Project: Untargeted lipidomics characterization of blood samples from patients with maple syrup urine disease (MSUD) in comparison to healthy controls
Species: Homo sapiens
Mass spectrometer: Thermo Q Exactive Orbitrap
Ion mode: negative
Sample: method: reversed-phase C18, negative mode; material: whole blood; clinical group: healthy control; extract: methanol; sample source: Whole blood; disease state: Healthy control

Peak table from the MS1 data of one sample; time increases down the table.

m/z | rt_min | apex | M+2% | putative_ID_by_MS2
884.8994 | 0.29 | 2.5e5 | - |
878.9121 | 0.29 | 2.5e5 | - |
756.8906 | 0.29 | 2.4e5 | - |
450.8980 | 0.29 | 2.4e5 | - |
870.8404 | 0.29 | 2.4e5 | - |
712.9056 | 0.31 | 1.1e6 | 45 |
638.8898 | 0.31 | 7.5e5 | - |
556.8864 | 0.31 | 5.5e5 | - |
736.8673 | 0.31 | 5.3e5 | - |
810.8824 | 0.31 | 5.0e5 | - |
892.8859 | 0.31 | 4.2e5 | - |
255.6307 | 0.31 | 4.0e5 | - |
548.8991 | 0.31 | 3.9e5 | - |
728.8795 | 0.31 | 3.8e5 | - |
958.9145 | 0.31 | 3.6e5 | - |
227.1010 | 0.31 | 3.2e5 | - |
442.9354 | 0.31 | 3.1e5 | - |
367.1585 | 0.38 | 4.4e5 | - |
145.0971 | 0.38 | 4.2e5 | - |
369.1743 | 0.43 | 3.6e5 | - |
507.2237 | 0.52 | 2.8e5 | 6 |
169.1225 | 0.53 | 5.7e5 | - |
178.0977 | 0.80 | 2.6e5 | - |
171.1381 | 0.86 | 4.5e5 | - |
223.0280 | 1.01 | 5.9e5 | 11 |
239.0595 | 1.01 | 4.2e5 | 11 |
235.9734 | 1.16 | 4.8e5 | - |
234.9755 | 1.18 | 4.0e5 | - |
197.1540 | 1.24 | 4.5e5 | - |
583.2566 | 1.26 | 8.9e5 | 9 |
265.1480 | 1.47 | 8.0e5 | 4 |
445.1999 | 1.47 | 9.1e5 | 4 |
297.1530 | 1.51 | 1.2e6 | 5 |
201.0248 | 1.51 | 8.9e5 | - |
473.2181 | 1.53 | 2.9e6 | 6 |
413.1971 | 1.53 | 3.4e5 | 4 |
223.1699 | 1.53 | 1.6e6 | 1 |
319.2279 | 1.58 | 4.4e5 | 2 |
199.1696 | 1.62 | 4.6e6 | 1 |
365.2697 | 1.70 | 4.7e5 | 3 | C22H37O4-
311.1687 | 1.70 | 4.6e6 | 5 |
544.2681 | 1.70 | 7.2e5 | 4 |
674.1834 | 1.73 | 2.4e6 | 10 |
632.1729 | 1.73 | 1.5e6 | 9 |
674.2191 | 1.73 | 8.1e5 | - |
619.2890 | 1.76 | 5.3e5 | 8 | LPI 20:4, C29H49O12P [M-H]-
249.1858 | 1.76 | 2.6e5 | - |
378.2415 | 1.80 | 2.0e6 | 2 |
271.2279 | 1.82 | 4.4e5 | - | C16H31O3-
526.3149 | 1.83 | 1.3e6 | 5 |
293.1793 | 1.83 | 4.1e5 | 4 |
600.3308 | 1.83 | 4.1e5 | 9 |
576.3307 | 1.84 | 2.6e5 | 7 |
225.1855 | 1.85 | 2.9e6 | 1 |
325.1842 | 1.87 | 6.7e6 | 4 | C18H29O3S-
380.2572 | 1.91 | 8.6e5 | 3 |
552.3307 | 1.92 | 1.5e6 | 6 |
297.2434 | 1.92 | 4.5e5 | - |
570.3412 | 1.93 | 2.4e5 | 8 |
465.3585 | 1.94 | 3.4e5 | - |
482.3485 | 1.97 | 4.3e5 | 5 |
522.2836 | 1.97 | 3.4e5 | - |
251.2014 | 1.98 | 5.2e5 | - |
626.3463 | 1.99 | 1.2e6 | 8 |
540.3306 | 2.00 | 7.3e5 | 6 |
602.3463 | 2.01 | 8.9e6 | 7 |
528.3090 | 2.01 | 2.9e5 | - |
578.3461 | 2.02 | 2.8e7 | 6 |
339.1997 | 2.02 | 6.5e6 | 4 |
524.2779 | 2.02 | 1.5e6 | 5 | LPE 22:6, C27H44NO7P [M-H]-
504.3092 | 2.02 | 1.3e6 | 4 | C25H47NO7P-
564.3305 | 2.02 | 5.3e5 | - | LPC 18:2, C26H50NO7P [M+HCOO]-
1097.6783 | 2.02 | 4.2e5 | - |
660.3496 | 2.02 | 3.9e5 | - |
1121.6783 | 2.02 | 2.6e5 | - |
165.0397 | 2.04 | 2.9e5 | - |
391.2854 | 2.04 | 2.8e5 | - |
500.2782 | 2.05 | 5.0e6 | 5 |
417.2105 | 2.05 | 2.6e5 | - |
476.2780 | 2.06 | 4.3e6 | 4 | LPE 18:2, C23H44NO7P [M-H]-
301.2172 | 2.08 | 2.3e6 | 2 |
628.3620 | 2.08 | 4.1e5 | 10 |
227.2011 | 2.09 | 1.5e7 | 1 |
415.3215 | 2.09 | 4.8e5 | - |
458.3487 | 2.09 | 3.6e5 | - |
277.2170 | 2.10 | 1.7e7 | 2 |
443.3165 | 2.10 | 2.6e5 | - |
526.2935 | 2.11 | 4.9e5 | 5 | LPE 22:5, C27H46NO7P [M-H]-
604.3619 | 2.13 | 1.9e6 | 8 |
554.3458 | 2.14 | 8.2e7 | 6 |
1049.6783 | 2.14 | 3.7e6 | 19 |
540.3305 | 2.14 | 1.6e6 | 6 |
636.3494 | 2.14 | 8.9e5 | 7 |
299.2589 | 2.14 | 4.7e5 | - | C18H35O3-
480.3090 | 2.15 | 4.2e6 | 5 |
484.3639 | 2.15 | 8.8e5 | 4 |
282.2517 | 2.15 | 4.7e5 | - |
1075.6938 | 2.15 | 2.5e5 | - |
524.2989 | 2.16 | 3.9e6 | - |
599.3199 | 2.16 | 1.1e6 | - | LPI 18:0, C27H53O12P [M-H]-
502.2940 | 2.16 | 3.9e5 | - | LPE 20:3, C25H46NO7P [M-H]-
517.3895 | 2.16 | 3.0e5 | - |
473.2825 | 2.18 | 2.7e5 | - |
253.2169 | 2.19 | 3.7e7 | 1 |
452.2781 | 2.19 | 6.6e6 | 4 | LPE 16:0, C21H44NO7P [M-H]-
467.3739 | 2.19 | 1.3e6 | 5 | C28H51O5-
335.2203 | 2.19 | 4.8e5 | - |
580.3618 | 2.21 | 2.1e7 | 6 |
327.2329 | 2.21 | 6.7e6 | 3 |
506.3245 | 2.21 | 8.6e5 | 7 |
566.3463 | 2.21 | 4.1e5 | - | LPC 18:1, C26H52NO7P [M+HCOO]-
662.3654 | 2.21 | 2.8e5 | - |
774.5655 | 2.21 | 2.7e5 | - |
1101.7098 | 2.21 | 2.5e5 | - |
670.0377 | 2.21 | 2.5e5 | - |
537.4158 | 2.22 | 1.3e6 | - |
630.3777 | 2.23 | 3.2e5 | - |
478.2937 | 2.24 | 6.4e6 | 4 |
407.3165 | 2.24 | 9.9e5 | - |
538.3511 | 2.25 | 1.1e6 | - |
445.3321 | 2.26 | 2.2e6 | 4 |
540.3669 | 2.26 | 1.9e6 | 5 |
528.3092 | 2.26 | 6.5e5 | 6 | LPE 22:4, C27H48NO7P [M-H]-
457.3170 | 2.26 | 2.7e5 | 5 |
303.2327 | 2.27 | 4.4e7 | 2 |
241.2169 | 2.27 | 3.1e6 | 1 |
385.2359 | 2.27 | 5.6e5 | - |
607.4738 | 2.27 | 4.0e5 | 15 |
606.3776 | 2.27 | 5.6e5 | 9 |
171.5852 | 2.27 | 2.5e5 | - |
568.3617 | 2.28 | 1.6e6 | 7 |
279.2326 | 2.29 | 2.6e8 | 2 |
559.4728 | 2.29 | 4.5e6 | 9 |
436.2830 | 2.29 | 4.1e6 | - |
361.2359 | 2.29 | 2.7e6 | - |
581.4550 | 2.29 | 1.6e6 | - | C36H62NaO4-
209.4919 | 2.29 | 1.1e6 | - |
609.5280 | 2.29 | 7.6e5 | 10 |
573.4522 | 2.29 | 4.7e5 | - |
377.2098 | 2.29 | 3.4e5 | - |
438.3006 | 2.29 | 3.3e5 | - |
379.1577 | 2.29 | 2.5e5 | - |
566.3825 | 2.31 | 1.7e6 | 8 |
223.0278 | 2.31 | 6.1e5 | - |
239.0591 | 2.31 | 4.9e5 | - |
585.4373 | 2.31 | 4.1e5 | 5 |
347.2199 | 2.31 | 3.0e5 | - |
433.3322 | 2.31 | 2.5e5 | - |
539.4315 | 2.32 | 1.0e6 | 8 |
141.0156 | 2.33 | 8.5e5 | - |
341.2697 | 2.33 | 3.1e5 | - |
329.2486 | 2.35 | 4.6e6 | 3 |
267.2328 | 2.35 | 3.9e6 | 1 |
462.2990 | 2.35 | 2.2e6 | - |
486.3799 | 2.36 | 4.0e5 | - |
519.4053 | 2.36 | 3.0e5 | - |
561.3795 | 2.37 | 8.6e5 | - |
1105.7405 | 2.39 | 1.0e6 | - |
664.3805 | 2.39 | 5.3e5 | - |
582.3773 | 2.40 | 4.1e7 | 6 | LPC 18:0, C26H54NO7P [M+CH3COO]-
305.2484 | 2.40 | 6.9e6 | - |
508.3402 | 2.40 | 1.9e6 | 5 | C25H51NO7P-
447.3478 | 2.40 | 1.3e6 | - |
568.3616 | 2.40 | 6.8e5 | - |
255.2325 | 2.42 | 3.6e8 | 1 |
511.4727 | 2.42 | 6.2e6 | 7 |
778.5966 | 2.42 | 4.2e6 | 13 |
337.2359 | 2.42 | 3.7e6 | 2 |
533.4548 | 2.42 | 2.2e6 | - |
585.5281 | 2.42 | 1.3e6 | 8 |
270.1704 | 2.42 | 1.0e6 | - |
591.4631 | 2.42 | 5.1e5 | - |
353.2097 | 2.42 | 4.7e5 | - |
561.4368 | 2.42 | 3.5e5 | - |
315.2538 | 2.42 | 2.6e5 | - |
271.2864 | 2.43 | 4.5e5 | - |
323.2205 | 2.43 | 2.7e5 | - |
480.3093 | 2.43 | 8.3e6 | 5 |
608.3934 | 2.43 | 6.3e5 | - |
564.3440 | 2.43 | 4.6e5 | - |
491.3742 | 2.43 | 4.0e5 | - |
473.3634 | 2.44 | 7.8e5 | - |
577.3743 | 2.45 | 3.9e5 | - |
695.3117 | 2.46 | 7.8e6 | 9 |
425.3633 | 2.46 | 5.6e5 | - |
681.2960 | 2.46 | 3.1e5 | - |
795.2732 | 2.46 | 2.5e5 | - |
281.2483 | 2.48 | 4.2e8 | 2 |
563.5041 | 2.48 | 1.2e7 | - |
363.2517 | 2.48 | 3.5e6 | - |
917.5468 | 2.48 | 3.1e6 | - |
585.4862 | 2.48 | 2.8e6 | - |
593.4786 | 2.48 | 1.8e6 | 10 | C36H65O6-
205.6377 | 2.48 | 1.8e6 | - |
381.1737 | 2.48 | 9.9e5 | - |
698.2863 | 2.48 | 7.2e5 | - |
282.2356 | 2.48 | 6.2e5 | - |
379.2254 | 2.48 | 4.6e5 | - |
537.4884 | 2.48 | 3.7e5 | - |
203.7736 | 2.48 | 3.6e5 | - |
349.2354 | 2.48 | 2.5e5 | - |
465.3040 | 2.50 | 1.0e7 | - |
331.2642 | 2.50 | 4.8e6 | - |
591.3900 | 2.50 | 1.3e6 | - |
611.5444 | 2.50 | 1.2e6 | 14 |
158.9743 | 2.50 | 1.0e6 | 4 |
449.3637 | 2.50 | 5.5e5 | - | C28H49O4-
491.3199 | 2.50 | 5.3e5 | - |
389.2909 | 2.52 | 5.9e5 | - |
223.0278 | 2.52 | 4.3e5 | - |
239.0592 | 2.52 | 2.9e5 | - |
573.4524 | 2.53 | 5.5e5 | - |
464.3145 | 2.54 | 4.7e6 | 2 |
605.4060 | 2.54 | 4.2e5 | - |
521.4210 | 2.54 | 2.6e5 | - |
475.3792 | 2.54 | 2.5e5 | - |
269.2485 | 2.55 | 6.2e6 | 2 |
307.2643 | 2.55 | 5.1e6 | 3 |
479.3200 | 2.55 | 1.9e6 | - |
415.3066 | 2.55 | 3.5e5 | - |
217.0026 | 2.55 | 2.8e5 | - |
595.4944 | 2.57 | 1.7e6 | 9 |
369.3010 | 2.57 | 5.7e5 | 4 |
495.4056 | 2.58 | 3.5e5 | - |
501.3951 | 2.60 | 3.8e5 | - |
295.2641 | 2.61 | 1.5e6 | 2 |
493.3358 | 2.62 | 2.5e6 | 4 |
610.4090 | 2.62 | 4.5e5 | 8 |
383.3167 | 2.64 | 4.7e5 | - |
575.4682 | 2.65 | 4.2e5 | - |
720.8969 | 2.66 | 9.1e5 | - |
848.5658 | 2.66 | 6.0e5 | 14 |
283.2640 | 2.67 | 1.8e8 | 2 |
567.5355 | 2.67 | 4.0e6 | 9 |
365.2671 | 2.67 | 2.5e6 | 3 |
613.5595 | 2.67 | 2.2e6 | 11 |
589.5176 | 2.67 | 1.5e6 | - |
201.9281 | 2.67 | 7.9e5 | - |
397.3685 | 2.67 | 3.3e5 | - |
383.1893 | 2.67 | 2.7e5 | - |
381.2407 | 2.67 | 2.6e5 | - |
503.4110 | 2.68 | 2.5e5 | - |
313.0785 | 2.70 | 2.6e5 | - |
359.2956 | 2.70 | 3.2e5 | - |
309.2799 | 2.71 | 5.8e6 | 2 |
703.5034 | 2.72 | 2.8e5 | 8 |
417.3222 | 2.73 | 1.1e6 | - |
468.2387 | 2.73 | 7.8e5 | - |
456.2390 | 2.73 | 4.0e5 | - |
555.4418 | 2.74 | 3.5e5 | - |
411.3844 | 2.77 | 4.0e5 | - |
397.3323 | 2.78 | 8.2e5 | 4 |
481.2467 | 2.78 | 4.4e5 | - |
311.2956 | 2.78 | 3.0e5 | - |
297.2798 | 2.79 | 5.7e5 | - |
876.5974 | 2.80 | 2.9e5 | 14 |
940.4810 | 2.80 | 2.7e5 | - |
607.4218 | 2.81 | 7.9e5 | 10 |
1144.0646 | 2.81 | 5.8e5 | 6 |
1141.0910 | 2.82 | 1.6e6 | 6 |
1241.0519 | 2.82 | 3.4e5 | 16 |
1127.0748 | 2.82 | 3.0e5 | - |
141.0156 | 2.83 | 8.2e5 | - |
1167.7006 | 2.83 | 3.9e5 | 29 |
832.5709 | 2.83 | 3.8e5 | 16 |
375.2936 | 2.83 | 3.5e5 | - |
557.4574 | 2.84 | 1.6e6 | - |
854.4980 | 2.84 | 1.6e6 | - |
757.9156 | 2.84 | 8.2e5 | - |
705.5191 | 2.85 | 1.5e6 | 10 |
411.3480 | 2.85 | 3.3e5 | - |
1151.7057 | 2.86 | 2.0e6 | 25 |
830.4982 | 2.86 | 1.6e6 | - | PS 40:8, C46H74NO10P [M-H]-
794.5096 | 2.86 | 1.4e6 | 16 |
482.2544 | 2.87 | 3.7e6 | - |
965.5163 | 2.87 | 8.9e5 | 16 |
470.2543 | 2.87 | 4.7e5 | - |
311.2956 | 2.89 | 3.3e6 | - |
731.5348 | 2.89 | 2.0e6 | 10 |
679.3171 | 2.89 | 1.2e6 | - |
329.2882 | 2.89 | 5.7e5 | - |
337.3113 | 2.91 | 5.9e5 | - |
881.5187 | 2.91 | 4.5e5 | - |
856.5098 | 2.91 | 3.7e5 | - |
389.3093 | 2.93 | 4.9e6 | 3 |
459.3270 | 2.93 | 4.0e6 | 7 |
806.4980 | 2.93 | 9.9e5 | - | C44H74NO10P [M-H]-
719.5351 | 2.93 | 5.6e5 | 12 |
559.4735 | 2.93 | 5.2e5 | - |
857.5186 | 2.94 | 6.8e6 | - |
833.5184 | 2.94 | 5.7e6 | - | PI 34:2, C43H79O13P [M-H]-
782.4981 | 2.94 | 2.6e6 | - | C42H74NO10P [M-H]-
832.5138 | 2.94 | 2.0e6 | - |
777.5764 | 2.94 | 3.8e5 | - |
425.3638 | 2.95 | 7.2e5 | 4 |
758.4983 | 2.95 | 4.1e5 | 22 |
363.3270 | 2.95 | 3.3e5 | - |
808.5138 | 2.96 | 1.1e7 | - |
883.5344 | 2.96 | 3.7e6 | - | PI 38:5, C47H81O13P [M-H]-
580.3392 | 2.96 | 7.9e5 | 8 |
1179.7371 | 2.97 | 3.8e5 | 25 |
830.4957 | 2.97 | 3.3e5 | - |
775.5612 | 2.97 | 2.9e5 | - |
784.5135 | 2.98 | 2.1e6 | - |
1123.0799 | 2.98 | 3.9e5 | - |
461.3635 | 2.98 | 3.2e5 | - |
239.0593 | 2.98 | 2.7e5 | - |
871.5341 | 2.98 | 5.7e5 | 18 | PI 37:4, C46H81O13P [M-H]-
449.2945 | 2.98 | 2.5e5 | - |
733.5505 | 3.00 | 1.8e7 | 10 |
719.4661 | 3.00 | 7.0e5 | - |
659.5123 | 3.00 | 6.7e5 | - |
796.5136 | 3.00 | 5.9e5 | - |
815.5532 | 3.00 | 4.0e5 | - |
719.5343 | 3.00 | 3.9e5 | - |
892.6008 | 3.00 | 3.2e5 | - |
439.3792 | 3.00 | 4.1e5 | - |
734.4992 | 3.00 | 3.2e5 | - |
564.3440 | 3.02 | 1.2e7 | 7 |
671.4659 | 3.02 | 6.9e6 | 10 | PA 34:2, C37H69O8P [M-H]-
695.4658 | 3.02 | 3.7e6 | - | PA 36:4, C39H69O8P [M-H]-
845.5068 | 3.02 | 1.1e6 | - |
519.3478 | 3.02 | 5.9e5 | 11 |
745.5513 | 3.02 | 4.4e5 | - |
841.5688 | 3.02 | 3.1e5 | - |
834.5291 | 3.03 | 2.9e7 | - |
759.5657 | 3.03 | 1.9e7 | 11 |
760.5146 | 3.03 | 4.0e6 | 12 |
721.4804 | 3.03 | 1.2e6 | - |
909.5493 | 3.03 | 1.2e6 | - | C49H82O13P-
685.5277 | 3.03 | 5.8e5 | - |
1285.7625 | 3.03 | 4.7e5 | - |
985.4764 | 3.03 | 4.1e5 | 16 |
856.5118 | 3.03 | 4.1e5 | - |
1225.7427 | 3.03 | 4.0e5 | - |
967.5514 | 3.03 | 3.2e5 | - |
885.5497 | 3.04 | 5.4e7 | 17 |
861.5496 | 3.04 | 1.0e7 | - | PI 36:2, C45H83O13P [M-H]-
697.4811 | 3.04 | 1.8e6 | - |
864.5622 | 3.04 | 3.4e5 | - |
810.5290 | 3.05 | 1.2e8 | - |
786.5290 | 3.05 | 1.8e7 | - | PS 36:2, C42H78NO10P [M-H]-
911.5646 | 3.05 | 1.6e6 | - |
832.5112 | 3.05 | 1.0e6 | - |
832.5684 | 3.05 | 3.0e5 | - |
910.4561 | 3.05 | 2.5e5 | - |
836.5441 | 3.07 | 2.6e7 | - |
747.5660 | 3.07 | 6.3e6 | 11 |
824.5443 | 3.07 | 1.3e6 | - | C45H79NO10P-
339.3266 | 3.07 | 1.2e6 | - |
353.3424 | 3.07 | 9.2e5 | - |
785.5810 | 3.07 | 6.1e5 | - |
445.3685 | 3.07 | 4.7e5 | - |
779.5916 | 3.07 | 3.5e5 | - |
888.5654 | 3.08 | 3.6e6 | - |
365.3423 | 3.08 | 1.1e6 | - |
777.5766 | 3.08 | 9.6e5 | - |
647.4656 | 3.08 | 7.9e5 | - |
774.5299 | 3.08 | 6.9e5 | - | PS 35:1, C41H78NO10P [M-H]-
773.5340 | 3.08 | 3.7e5 | - |
705.4863 | 3.08 | 3.1e5 | - |
681.4857 | 3.08 | 2.8e5 | - |
812.5405 | 3.10 | 3.0e7 | - |
673.4814 | 3.10 | 9.5e6 | 9 | PA 34:1, C37H71O8P [M-H]-
773.5817 | 3.10 | 5.8e5 | - |
794.5338 | 3.10 | 4.9e5 | - |
850.5595 | 3.10 | 4.7e5 | - | C47H81NO10P-
820.5493 | 3.10 | 3.4e5 | - |
453.3948 | 3.10 | 3.0e5 | - |
747.4983 | 3.10 | 2.8e5 | - |
686.4788 | 3.10 | 2.8e5 | - |
239.0592 | 3.10 | 2.5e5 | - |
762.5315 | 3.12 | 7.6e6 | 18 | PS 34:0, C40H78NO10P [M-H]-
863.5650 | 3.12 | 4.3e6 | - |
920.6317 | 3.12 | 3.6e6 | - |
913.5807 | 3.12 | 1.8e6 | 12 | PI 40:4, C49H87O13P [M-H]-
796.5497 | 3.12 | 8.4e5 | - |
761.5815 | 3.14 | 1.2e8 | 12 |
788.5449 | 3.14 | 4.5e7 | 16 |
838.5600 | 3.14 | 3.9e7 | - |
687.5431 | 3.14 | 3.9e6 | - |
699.4972 | 3.14 | 2.9e6 | - | PA 36:2, C39H73O8P [M-H]-
723.4973 | 3.14 | 1.8e6 | 11 | PA 38:4, C41H73O8P [M-H]-
860.6097 | 3.14 | 8.0e5 | 16 |
737.5373 | 3.14 | 5.6e5 | - |
864.5755 | 3.15 | 1.8e7 | - | PC 38:6, C46H80NO8P [M+CH3COO]-
787.5972 | 3.15 | 8.0e6 | - |
812.9705 | 3.15 | 1.1e6 | - |
736.4924 | 3.15 | 1.0e6 | - |
776.5484 | 3.15 | 4.3e5 | - |
840.5756 | 3.17 | 7.5e7 | - |
712.4924 | 3.17 | 1.5e6 | - | PE 34:3, C39H72NO8P [M-H]-
890.5912 | 3.17 | 1.2e6 | - | C50H85NO10P-
826.5593 | 3.17 | 1.2e6 | - |
822.5649 | 3.17 | 6.2e5 | - |
852.5751 | 3.17 | 5.4e5 | - |
816.5760 | 3.19 | 1.8e8 | - |
762.5076 | 3.19 | 9.5e7 | - |
720.4973 | 3.19 | 8.6e6 | - |
819.5855 | 3.19 | 5.3e6 | - |
